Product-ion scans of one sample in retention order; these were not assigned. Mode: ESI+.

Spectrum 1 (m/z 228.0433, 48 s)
105.0378:9.25
111.0469:4.31
111.1169:7.86
121.0242:10.77
127.1138:7.10
149.0641:9.89
183.1655:6.46
185.0931:5.70
194.0842:6.72
211.0915:23.07
211.1684:6.21
212.0416:4.82
213.1815:5.32
228.0441:100.00

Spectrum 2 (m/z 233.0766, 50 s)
105.0225:4.78
107.0864:4.23
160.0976:4.14
163.0727:4.60
179.0957:4.50
190.9799:6.25
215.0216:4.78
223.0795:5.70
233.0737:100.00

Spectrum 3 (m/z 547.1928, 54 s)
233.0736:19.74
337.0486:8.03
337.1014:100.00
338.1033:13.70
339.1030:11.17
444.0603:5.13

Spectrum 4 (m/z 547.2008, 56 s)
115.9479:4.25
233.0344:4.42
233.0651:11.30
234.0564:4.50
234.0872:6.20
336.1571:6.46
337.0497:12.32
337.0967:100.00
338.1091:16.22
365.1664:4.59
405.1816:4.08
442.0514:4.84

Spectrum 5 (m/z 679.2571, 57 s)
337.1074:52.44
338.1022:4.54
365.1336:100.00
366.1316:16.41

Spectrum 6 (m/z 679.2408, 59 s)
337.1070:69.09
338.1030:15.37
365.0121:4.18
365.1380:100.00
365.2005:4.25
366.0424:4.25
366.1055:10.45
366.1407:17.38

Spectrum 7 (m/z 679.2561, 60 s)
337.1008:49.80
338.0994:10.77
365.0356:8.20
365.0706:7.25
365.1336:100.00
366.0395:4.54
366.1393:10.16
367.1346:8.67

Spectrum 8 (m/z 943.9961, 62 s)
337.0575:82.68
348.0507:42.30
381.0811:100.00
404.7192:61.51
424.9513:65.35
472.7619:75.00
576.0204:96.11
662.2899:98.03
736.8589:82.68
834.7557:46.14
871.3758:48.05
922.9849:53.84
932.9882:36.54
938.0729:32.68

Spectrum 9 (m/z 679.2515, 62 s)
275.2186:4.29
337.1048:71.53
338.1135:7.32
339.1099:4.60
365.0911:12.09
365.1351:100.00
366.1371:16.20

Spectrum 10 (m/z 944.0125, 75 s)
223.0869:69.11
250.9812:64.72
337.1065:100.00
338.1048:66.17
360.9124:58.84
433.9386:36.77
589.1891:70.60
594.9360:55.90
643.0297:42.65
661.2690:54.41
663.3815:51.47
674.1791:33.83
847.7353:27.95
902.9799:50.00

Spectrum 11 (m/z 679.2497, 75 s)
337.0531:16.55
337.0976:43.97
338.1053:12.81
365.0731:12.30
365.1340:100.00
366.1387:26.12

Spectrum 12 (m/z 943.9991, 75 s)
254.8206:13.13
393.2702:5.05
424.9859:12.62
470.0640:3.79
605.5861:9.34
696.9761:4.29
705.8882:8.59
741.9323:6.57
814.8719:13.38
907.0604:9.34
943.9854:100.00

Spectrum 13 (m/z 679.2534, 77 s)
337.0465:10.21
337.0992:51.03
338.1117:8.48
339.1072:7.39
365.0033:4.53
365.0599:6.31
365.1342:100.00
366.1375:21.68
367.1410:4.09

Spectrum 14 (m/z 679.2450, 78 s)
337.0186:5.82
337.1010:75.88
338.0819:9.97
338.1079:21.31
365.0011:4.15
365.0656:12.38
365.1303:100.00
366.1316:29.96

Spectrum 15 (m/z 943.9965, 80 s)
337.0849:14.69
396.7701:13.99
566.9659:11.54
657.9527:8.39
944.0020:100.00

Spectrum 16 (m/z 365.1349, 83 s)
82.1111:66.69
113.1302:83.37
125.0845:83.37
233.0753:100.00
243.0979:62.53
331.1913:39.58
339.1763:87.53
339.2124:54.19

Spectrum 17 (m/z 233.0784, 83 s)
207.0460:6.95
233.0789:100.00

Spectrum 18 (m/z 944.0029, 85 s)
197.0471:6.25
293.8118:3.54
337.1026:9.79
454.9430:10.21
664.9628:7.50
797.0014:6.04
870.8923:5.83
902.0486:4.17
944.0008:100.00

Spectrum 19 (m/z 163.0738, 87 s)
105.0395:20.54
141.0270:4.38
163.0730:100.00

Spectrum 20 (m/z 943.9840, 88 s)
204.9640:5.70
294.1787:4.75
332.7573:15.82
337.0914:16.46
339.2221:13.93
340.1198:9.81
522.9427:14.87
548.8725:9.81
567.0671:9.81
630.8572:11.08
732.7208:6.01
922.0435:10.76
933.6807:11.40
943.9780:100.00

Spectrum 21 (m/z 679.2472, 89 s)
337.1007:65.23
338.0464:5.94
338.1107:14.06
365.1363:100.00
366.1381:22.40
367.1348:11.38

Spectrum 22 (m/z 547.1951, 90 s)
222.9944:4.75
233.0770:9.67
234.0794:9.34
337.0021:8.38
337.0667:28.37
337.1072:100.00
338.1058:14.90
339.1037:6.52

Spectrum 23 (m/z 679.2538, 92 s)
337.0416:11.19
337.1028:47.63
338.0977:10.11
365.1364:100.00
366.1381:18.65

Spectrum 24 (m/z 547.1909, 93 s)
233.0488:4.36
233.0787:12.28
234.0697:5.52
244.2071:4.36
337.0208:4.94
337.1050:100.00
337.9543:4.36
338.1133:15.19
365.1443:4.72

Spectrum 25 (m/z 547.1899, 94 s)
233.0770:11.71
234.0808:4.56
337.1035:100.00
337.1636:5.44
338.1109:24.35

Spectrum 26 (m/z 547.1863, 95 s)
233.0790:19.65
266.8914:4.82
337.0049:7.51
337.1068:100.00
338.1053:25.63

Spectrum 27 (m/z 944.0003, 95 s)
233.0776:70.31
353.1389:51.54
373.0838:43.74
446.0527:59.34
480.4966:100.00
706.8253:53.13
764.4159:74.98
783.4037:26.56
901.9557:39.05
928.9849:28.13
929.6700:20.31

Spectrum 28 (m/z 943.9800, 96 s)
258.1696:46.89
323.0977:87.47
451.4977:50.00
485.3248:18.74
542.8317:53.11
565.9492:20.31
610.8125:40.62
633.2499:100.00
707.3250:42.18
789.9673:54.67

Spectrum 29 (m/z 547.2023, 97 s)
233.0753:22.20
261.1877:4.44
337.1022:100.00
337.9665:7.53
338.1124:38.23
339.1051:4.15
339.1883:6.18
353.1909:5.40

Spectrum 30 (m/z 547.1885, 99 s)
233.0802:18.73
337.1068:100.00
338.1084:18.73

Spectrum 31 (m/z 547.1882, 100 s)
149.0581:4.48
233.0712:10.93
234.0822:6.65
337.1048:100.00
338.1036:31.69
339.0910:6.11
365.1228:5.90

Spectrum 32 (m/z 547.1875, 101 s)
233.0797:17.93
234.0799:5.77
336.9812:5.22
337.1029:100.00
338.0720:8.54
338.1058:11.85

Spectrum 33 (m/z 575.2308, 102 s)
191.0282:10.46
233.0758:23.35
261.1223:12.41
262.1096:11.68
313.0442:13.87
337.0853:42.33
337.1035:54.00
338.0899:13.13
338.1266:10.95
365.0445:10.22
365.1333:100.00
366.1381:16.30
399.0521:10.71
531.2964:11.68

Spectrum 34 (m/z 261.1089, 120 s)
178.9426:11.82
192.1396:5.44
199.0524:11.35
240.0186:19.62
245.0416:11.82
259.0691:8.75
261.1057:100.00

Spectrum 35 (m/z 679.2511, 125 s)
337.1055:38.53
338.1063:12.49
365.1335:100.00
366.1376:22.58

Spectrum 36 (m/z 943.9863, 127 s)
332.8647:6.43
337.0795:8.34
404.0884:6.70
430.7006:7.39
508.2885:8.62
605.7529:6.84
628.0944:5.47
654.9349:3.97
688.9195:6.02
754.4997:8.89
887.9695:5.75
902.0240:8.75
940.9129:5.33
943.9850:100.00

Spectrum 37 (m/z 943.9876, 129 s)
183.0979:8.06
233.0551:4.40
337.0976:4.99
402.9098:7.77
446.9877:5.57
565.9570:4.84
588.8792:7.62
599.3586:3.96
624.7535:5.43
679.8915:5.43
699.4052:4.99
709.0627:5.87
820.9628:7.48
943.9991:100.00

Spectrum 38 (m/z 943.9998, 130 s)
378.6898:7.26
416.8813:11.09
417.0747:11.29
436.8831:6.45
470.2532:7.06
509.9274:9.68
544.6005:6.25
573.2642:13.71
626.8760:8.26
705.3178:7.66
901.9973:8.47
938.9614:7.26
942.4242:7.46
943.9908:100.00

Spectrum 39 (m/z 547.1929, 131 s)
233.0770:12.59
234.0834:4.49
337.1046:100.00
338.0774:8.15
338.1092:21.14
339.1007:4.14

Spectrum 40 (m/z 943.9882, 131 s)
304.8869:60.85
337.0876:100.00
339.1185:43.48
345.0274:32.60
371.1602:63.05
430.6876:40.22
480.5160:44.55
480.9087:54.35
488.7746:40.22
537.2672:53.27
551.1789:25.00
583.6356:33.70
706.6756:53.27
706.9754:31.52

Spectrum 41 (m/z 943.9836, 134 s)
181.0883:14.32
312.1302:10.10
319.9755:9.16
337.1158:14.09
338.0882:9.16
399.1300:8.92
454.8727:8.22
466.9796:13.15
565.9811:9.63
603.1180:7.51
674.8763:11.97
924.4760:6.34
933.2944:7.28
943.9778:100.00

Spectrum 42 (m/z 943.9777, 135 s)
235.0774:56.60
251.1048:51.33
314.7541:55.27
314.9034:60.53
337.1025:100.00
357.1674:46.07
372.7549:59.23
401.9462:55.27
476.7019:82.93
552.9528:51.33
610.9155:44.73
622.0804:47.37
714.5543:63.17
871.6884:46.07

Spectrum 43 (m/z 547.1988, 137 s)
233.0749:11.33
337.1039:100.00
338.1118:20.58
339.1058:5.08

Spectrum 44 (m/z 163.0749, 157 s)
105.0362:10.14
157.9960:2.33
163.0729:100.00

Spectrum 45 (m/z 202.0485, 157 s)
132.0996:15.06
171.9985:4.68
174.0561:11.17
186.0697:4.42
202.0459:100.00

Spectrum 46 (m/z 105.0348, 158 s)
96.1933:4.78
105.0312:100.00

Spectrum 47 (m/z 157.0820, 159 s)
139.0732:27.81
139.0970:32.81
157.0834:100.00

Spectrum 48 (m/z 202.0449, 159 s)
157.0502:10.22
167.1237:18.54
183.1298:13.17
185.1020:18.82
195.0599:11.83
202.0483:100.00

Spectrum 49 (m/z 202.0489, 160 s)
97.0775:15.11
165.0974:7.91
168.0743:9.31
176.9613:9.67
178.9815:11.25
202.0470:100.00

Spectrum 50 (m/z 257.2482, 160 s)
105.0289:21.92
111.0956:17.31
131.1112:13.84
162.0393:19.23
163.0244:16.92
181.1285:18.46
221.1019:16.92
238.2144:5.38
239.1248:31.15
257.2471:100.00

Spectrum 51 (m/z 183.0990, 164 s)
85.0648:41.14
111.0741:26.61
129.0633:57.28
141.9637:100.00
142.1131:33.86
161.0914:40.33
164.9088:18.54
177.9526:38.70

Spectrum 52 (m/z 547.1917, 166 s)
233.0802:11.43
337.0229:5.91
337.1035:100.00
338.1049:21.91

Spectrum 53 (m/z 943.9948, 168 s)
241.0480:9.46
291.1154:6.65
297.1519:10.23
337.0763:5.88
338.0500:7.42
368.8950:7.42
511.8866:6.77
588.6710:7.42
628.9802:5.37
651.1530:5.88
769.9886:8.31
832.0229:5.88
908.8787:6.14
943.9993:100.00

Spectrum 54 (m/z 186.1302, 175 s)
113.0581:6.67
142.1234:9.58
145.1064:6.67
153.0866:10.21
162.0116:10.63
163.1167:81.88
164.1168:28.34
181.0409:8.96
181.1215:27.91
182.1280:17.08
186.1341:100.00

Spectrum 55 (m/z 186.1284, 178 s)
105.9437:13.17
127.0956:19.76
135.0852:15.56
145.1068:12.57
163.0772:15.27
163.1170:100.00
164.0973:14.97
164.1163:14.37
165.1035:14.97
169.1016:17.37
170.0521:12.57
181.1240:41.31
182.1260:12.88
186.1297:44.02

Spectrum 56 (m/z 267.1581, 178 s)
163.0802:20.15
163.1454:13.05
182.1337:13.05
198.1260:19.37
225.0525:14.62
243.0273:15.42
249.0745:21.74
249.2198:24.51
267.1567:100.00

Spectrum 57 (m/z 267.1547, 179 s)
99.0790:12.08
157.9781:10.99
163.1084:7.87
168.9160:7.69
185.1390:8.06
189.0313:3.30
197.0178:9.70
221.0374:6.23
243.0616:4.21
248.1461:8.61
249.2091:11.35
263.8978:9.89
267.1525:100.00

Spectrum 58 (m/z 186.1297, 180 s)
99.0631:20.00
105.0414:17.24
119.0036:18.15
134.0081:17.85
145.0157:17.24
163.0959:56.30
163.1188:100.00
164.1183:16.61
165.1182:16.61
168.1401:22.16
169.1125:18.15
181.1148:42.46
182.1275:23.39
186.1289:92.92

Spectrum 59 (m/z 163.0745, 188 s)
91.0795:8.01
105.0102:5.55
105.0338:15.36
163.0781:100.00

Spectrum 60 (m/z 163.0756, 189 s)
101.0958:11.84
105.0351:17.86
106.0910:3.76
107.0883:8.83
119.0014:9.59
163.0730:100.00

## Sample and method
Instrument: maXis
Study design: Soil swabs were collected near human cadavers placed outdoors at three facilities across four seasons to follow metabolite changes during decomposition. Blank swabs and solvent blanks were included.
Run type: blank
Method: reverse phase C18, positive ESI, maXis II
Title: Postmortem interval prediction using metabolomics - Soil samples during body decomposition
